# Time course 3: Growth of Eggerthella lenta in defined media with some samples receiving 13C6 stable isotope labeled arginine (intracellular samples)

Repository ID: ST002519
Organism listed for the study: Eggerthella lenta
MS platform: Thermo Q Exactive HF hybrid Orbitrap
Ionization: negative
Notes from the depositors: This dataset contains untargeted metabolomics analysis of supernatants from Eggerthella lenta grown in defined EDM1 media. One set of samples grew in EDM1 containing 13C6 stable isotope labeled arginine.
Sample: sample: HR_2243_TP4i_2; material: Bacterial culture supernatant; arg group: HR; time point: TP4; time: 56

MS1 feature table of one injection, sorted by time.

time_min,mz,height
4.20,407.7287,3.5e4
4.20,358.6745,3.0e4
4.20,148.9043,3.0e4
4.20,411.1151,2.9e4
4.20,339.7632,2.9e4
4.20,328.7556,2.9e4
4.20,178.8442,2.8e4
4.20,385.7109,2.7e4
4.20,218.8963,2.5e4
4.20,232.0029,2.4e4
4.20,419.7076,2.1e4
4.20,91.0003,2.0e4
4.20,349.7919,2.0e4
4.20,319.8294,1.9e4
4.20,353.7874,1.9e4
4.20,330.7537,1.8e4
4.20,269.7378,1.8e4
4.20,371.8101,1.6e4
4.20,341.7608,1.6e4
4.21,220.7670,2.3e5
4.21,329.1909,2.0e5
4.21,393.6648,1.9e5
4.21,379.6011,1.8e5
4.21,295.7368,1.3e5
4.21,339.6864,1.2e5
4.21,182.8250,1.2e5
4.21,305.7655,1.1e5
4.21,355.7483,1.1e5
4.21,265.8524,1.0e5
4.21,341.6844,1.0e5
4.21,260.7680,1.0e5
4.21,226.8472,9.4e4
4.21,297.7345,9.2e4
4.21,272.9442,8.0e4
4.21,270.9462,7.9e4
4.21,293.7391,6.7e4
4.21,184.8230,6.5e4
4.21,405.7308,6.4e4
4.21,307.7638,6.3e4
4.21,311.7984,6.2e4
4.21,353.7503,5.7e4
4.21,301.7884,5.7e4
4.21,158.8451,5.1e4
4.21,91.0202,5.1e4
4.21,357.7460,5.0e4
4.21,262.7659,4.9e4
4.21,337.6889,4.6e4
4.21,177.8697,4.2e4
4.21,431.7159,4.0e4
4.21,290.6955,3.8e4
4.21,269.8472,3.7e4
4.21,271.8450,3.7e4
4.21,309.7426,3.7e4
4.21,343.6824,3.7e4
4.21,351.7897,3.6e4
4.21,203.9031,3.4e4
4.21,307.8401,3.3e4
4.21,409.1172,3.3e4
4.21,180.8594,3.0e4
4.21,265.7929,3.0e4
4.21,182.8573,2.9e4
4.21,304.7944,2.4e4
4.21,300.6836,2.3e4
4.21,230.0050,2.3e4
4.21,198.7992,2.2e4
4.21,417.7091,2.2e4
4.21,307.7450,2.1e4
4.21,313.6877,2.0e4
4.21,243.7657,2.0e4
4.21,385.7689,2.0e4
4.21,229.7673,2.0e4
4.21,313.7957,2.0e4
4.21,325.6645,1.9e4
4.21,73.6727,1.9e4
4.21,296.7782,1.9e4
4.21,166.8437,1.8e4
4.21,311.7406,1.8e4
4.21,233.7633,1.7e4
4.21,263.8133,1.7e4
4.21,215.7703,1.7e4
4.21,315.6852,1.7e4
4.21,435.7120,1.6e4
4.21,369.6139,1.5e4
4.21,310.7295,1.5e4
4.21,74.1722,1.5e4
4.21,421.7057,1.5e4
4.21,354.6790,1.5e4
4.21,245.7637,1.4e4
4.23,261.8159,6.4e4
4.23,258.7699,4.7e4
4.23,433.7137,3.4e4
4.23,299.7320,2.3e4
4.23,223.8607,2.1e4
4.23,69.4401,2.0e4
4.23,179.8676,1.9e4
4.23,168.8417,1.7e4
4.23,321.8273,1.4e4
4.23,216.8984,1.4e4
4.23,296.5949,1.4e4
4.24,301.6834,6.0e4
4.24,387.7665,4.0e4
4.24,305.6796,3.7e4
4.24,253.7374,1.8e4
4.25,246.7460,2.2e4
4.26,273.7650,5.8e4
4.26,278.7589,5.1e4
4.26,214.8207,3.8e4
4.26,312.7271,3.4e4
4.26,264.8235,1.8e4
4.26,218.8155,1.4e4
4.26,69.4412,1.4e4
4.26,268.7773,1.4e4
4.28,204.7916,2.0e5
4.28,208.7866,1.4e5
4.28,243.8374,6.6e4
4.28,216.8183,4.2e4
4.28,256.8344,4.0e4
4.28,262.8274,3.6e4
4.28,214.8347,2.4e4
4.28,305.8423,2.1e4
4.28,257.7341,1.6e4
4.28,285.8661,1.5e4
4.28,282.8080,1.4e4
4.29,241.8395,6.4e4
4.29,311.8249,2.3e4
4.30,229.8153,6.1e4
4.30,185.8176,3.1e4
4.30,212.8366,2.8e4
4.31,68.9958,2.2e5
4.31,115.9208,2.2e5
4.31,254.0156,7.4e4
4.31,187.8154,4.6e4
4.31,113.0085,3.0e4
4.31,234.8089,3.0e4
4.31,257.8327,2.2e4
4.31,144.8544,1.7e4
4.31,261.8278,1.5e4
4.32,305.0129,2.8e4
4.32,165.0193,1.8e4
4.34,197.8081,3.1e4
4.34,241.9148,1.8e4
4.34,199.8052,1.4e4
4.35,392.1867,1.8e4
4.36,191.9285,2.3e4
4.38,176.8174,2.1e5
4.38,180.8131,1.4e5
4.38,447.1348,6.3e4
4.38,174.0020,1.7e4
4.38,282.8413,1.7e4
4.39,182.8106,2.6e4
4.39,195.8111,2.3e4
4.39,112.9811,1.5e4
4.40,91.0194,5.6e4
4.40,61.9973,4.7e4
4.40,190.9762,2.5e4
4.40,268.9353,2.4e4
4.40,146.9700,2.0e4
4.40,187.9076,1.7e4
4.40,150.9163,1.6e4
4.40,179.1053,1.5e4
4.40,226.9967,1.5e4
4.40,100.0405,1.4e4
4.40,241.9702,1.4e4
4.41,205.9396,1.7e4
4.42,112.9646,2.8e4
4.42,138.0197,1.7e4
4.44,255.8224,8.2e4
4.44,124.8912,2.2e4
4.44,233.9362,2.0e4
4.44,368.8583,1.8e4
4.44,187.8888,1.6e4
4.44,249.9224,1.6e4
4.44,243.9319,1.5e4
4.45,257.8194,8.4e4
4.45,146.9414,2.0e4
4.45,200.0389,1.7e4
4.45,101.0245,1.5e4
4.45,205.8400,1.4e4
4.46,261.8925,1.9e4
4.47,212.0197,2.6e4
4.47,219.9188,2.0e4
4.47,241.8296,1.5e4
4.47,237.9306,1.4e4
4.50,116.0718,1.1e5
4.50,247.8925,2.5e4
4.54,104.0071,1.1e5
4.54,103.9202,3.4e4
4.54,135.0507,2.6e4
4.54,192.9329,1.8e4
4.54,212.1294,1.7e4
4.55,103.0038,1.8e5
4.55,190.8885,2.9e4
4.55,242.8999,2.8e4
4.55,217.8779,2.1e4
4.56,267.8745,2.5e4
4.56,214.8682,2.0e4
4.56,127.0765,1.7e4
4.57,213.9168,2.6e4
4.57,192.8998,1.7e4
4.58,171.0664,1.4e5
4.58,240.9023,1.3e5
4.58,265.8774,7.4e4
4.58,315.1751,4.7e4
4.58,366.8576,4.5e4
4.58,184.8899,1.7e4
4.58,203.9370,1.6e4
4.58,189.9055,1.4e4
4.61,188.8878,1.9e4
4.61,354.0318,1.7e4
4.62,235.0825,1.4e5
4.62,298.0782,6.6e4
4.62,294.8968,2.0e4
4.62,208.0811,1.4e4
4.62,335.0077,1.4e4
4.63,112.9647,2.4e4
4.63,263.9198,2.0e4
4.65,214.9366,2.9e4
4.65,219.9300,1.7e4
4.65,100.9461,1.6e4
4.66,215.8808,7.5e4
4.66,292.8965,7.2e4
4.66,182.9195,2.8e4
4.66,214.8252,2.3e4
4.66,190.8825,2.2e4
4.66,199.0283,2.2e4
4.66,146.9075,1.8e4
4.66,210.8842,1.4e4
4.66,364.8739,1.4e4
4.67,214.8193,2.1e4
4.70,185.0126,3.3e4
4.70,216.8842,1.8e4
4.71,90.9886,4.0e4
4.71,74.0248,1.6e4
4.71,214.8922,1.6e4
4.71,145.0143,1.5e4
4.71,241.9677,1.4e4
4.73,130.0510,1.1e5
4.73,186.8977,9.4e4
4.73,226.9093,8.4e4
4.73,213.8835,8.0e4
4.73,355.8499,2.3e4
4.73,223.9122,2.2e4
4.73,348.8595,1.8e4
4.74,207.9188,2.3e5
4.74,189.9317,2.0e5
4.74,245.8950,1.7e5
4.74,212.8849,1.6e5
4.74,239.9037,1.2e5
4.74,145.9418,1.2e5
4.74,195.9061,1.2e5
4.74,122.8941,7.9e4
4.74,170.8842,7.8e4
4.74,191.9323,7.0e4
4.74,135.0107,6.6e4
4.74,159.8869,4.6e4
4.74,285.9088,4.4e4
4.74,338.8593,4.2e4
4.74,228.9047,4.0e4
4.74,326.0370,3.2e4
4.74,202.9289,3.1e4
4.74,209.9191,2.9e4
4.74,190.8793,2.9e4
4.74,161.8848,2.4e4
4.74,146.9061,2.3e4
4.74,192.9329,2.2e4
4.74,244.8972,2.1e4
4.74,101.9520,2.1e4
4.74,180.1087,2.1e4
4.74,190.9182,2.0e4
4.74,340.8550,1.8e4
4.74,334.8639,1.8e4
4.74,149.9132,1.8e4
4.74,136.0994,1.6e4
4.74,212.0634,1.6e4
4.74,196.9219,1.5e4
4.74,60.4752,1.4e4
4.74,484.7905,1.4e4
4.76,140.9861,5.4e4
4.76,148.9390,2.9e4
4.76,188.8948,2.8e4
4.76,174.0885,2.8e4
4.76,222.9136,2.2e4
4.76,108.9356,1.8e4
4.76,404.8468,1.6e4
4.78,116.0717,1.3e5
4.78,245.0691,6.0e4
4.78,112.9900,2.3e4
4.78,246.0725,2.3e4
4.78,183.8981,2.2e4
4.78,89.9258,1.6e4
4.78,136.8944,1.6e4
4.80,308.0650,1.2e5
4.80,290.0713,9.1e4
4.80,289.0680,8.8e4
4.80,309.0684,4.6e4
4.80,291.0748,4.4e4
4.80,279.0391,3.1e4
4.80,358.0590,3.0e4
4.80,280.0425,2.7e4
4.81,244.0658,1.2e5
4.81,243.0624,1.2e5
4.81,140.9861,5.6e4
4.81,91.0203,4.7e4
4.81,61.9976,4.1e4
4.81,349.8675,3.8e4
4.81,357.0554,3.0e4
4.81,359.0620,1.9e4
4.81,281.0458,1.7e4
4.82,116.9286,2.2e5
4.82,187.9103,2.2e4
4.82,100.9535,2.2e4
4.82,136.0346,1.7e4
4.82,324.8467,1.4e4
4.83,91.0193,5.3e4
4.83,135.0313,4.8e4
4.83,307.8562,4.5e4
4.83,260.9165,1.4e4
4.84,315.1056,1.6e5
4.84,330.0889,1.6e5
4.84,329.0855,1.3e5
4.84,331.0923,1.2e5
4.84,134.0473,9.5e4
4.84,135.0506,4.7e4
4.84,332.0957,4.6e4
4.84,90.9872,4.2e4
4.84,303.0699,4.0e4
4.84,61.9790,3.8e4
4.84,180.9191,3.4e4
4.84,302.0665,3.3e4
4.84,190.9785,3.0e4
4.84,304.0732,2.2e4
4.84,112.9627,2.1e4
4.84,146.9414,2.0e4
4.84,214.8199,2.0e4
4.84,190.9386,1.7e4
4.84,305.0672,1.6e4
4.84,214.8917,1.6e4
4.84,381.0862,1.5e4
4.84,212.0872,1.5e4
4.84,266.0897,1.4e4
4.86,87.9254,2.4e4
4.86,136.0540,1.8e4
4.86,166.8918,1.7e4
4.86,267.0929,1.5e4
4.86,367.0178,1.4e4
4.87,191.9285,3.9e4
4.88,163.9289,6.5e4
4.88,190.9748,2.5e4
4.88,91.0004,2.0e4
4.88,163.9136,1.5e4
4.88,190.9180,1.5e4
4.88,185.8959,1.4e4
4.92,102.0197,9.9e4
4.92,112.9638,2.6e4
4.92,104.9281,1.6e4
4.92,191.9796,1.6e4
4.93,116.0717,1.3e5
4.93,336.8590,1.2e5
4.93,90.9881,5.3e4
4.93,190.8810,2.9e4
4.93,218.8764,2.9e4
4.95,147.9420,3.4e4
4.95,148.9427,1.5e4
4.96,353.8491,3.2e4
4.96,155.8971,2.3e4
4.96,187.8158,2.2e4
4.96,131.0826,1.6e4
4.98,90.9870,4.2e4
4.99,207.9311,3.9e4
4.99,187.9071,2.7e4
4.99,206.9219,2.3e4
4.99,195.8946,1.9e4
4.99,195.8111,1.5e4
5.01,275.9061,3.7e4
5.01,301.1595,2.0e4
5.01,263.8897,1.8e4
5.01,205.9234,1.7e4
5.01,145.0255,1.6e4
5.01,343.8206,1.5e4
5.01,387.2871,1.4e4
5.03,212.0184,2.3e4
5.06,68.9958,1.6e5
5.07,140.9861,5.3e4
5.07,123.9020,4.0e4
5.07,155.8742,2.0e4
5.07,207.8370,1.6e4
5.07,162.0232,1.6e4
5.07,216.8836,1.6e4
5.08,148.0438,3.2e4
5.08,112.9645,1.8e4
5.08,187.8509,1.6e4
5.08,189.8665,1.6e4
5.09,248.9340,2.3e4
5.09,255.8958,1.8e4
5.09,282.9146,1.8e4
5.11,111.0200,1.2e5
5.11,75.0088,6.7e4
5.11,61.9974,3.9e4
5.11,187.8710,1.8e4
5.11,176.9493,1.7e4
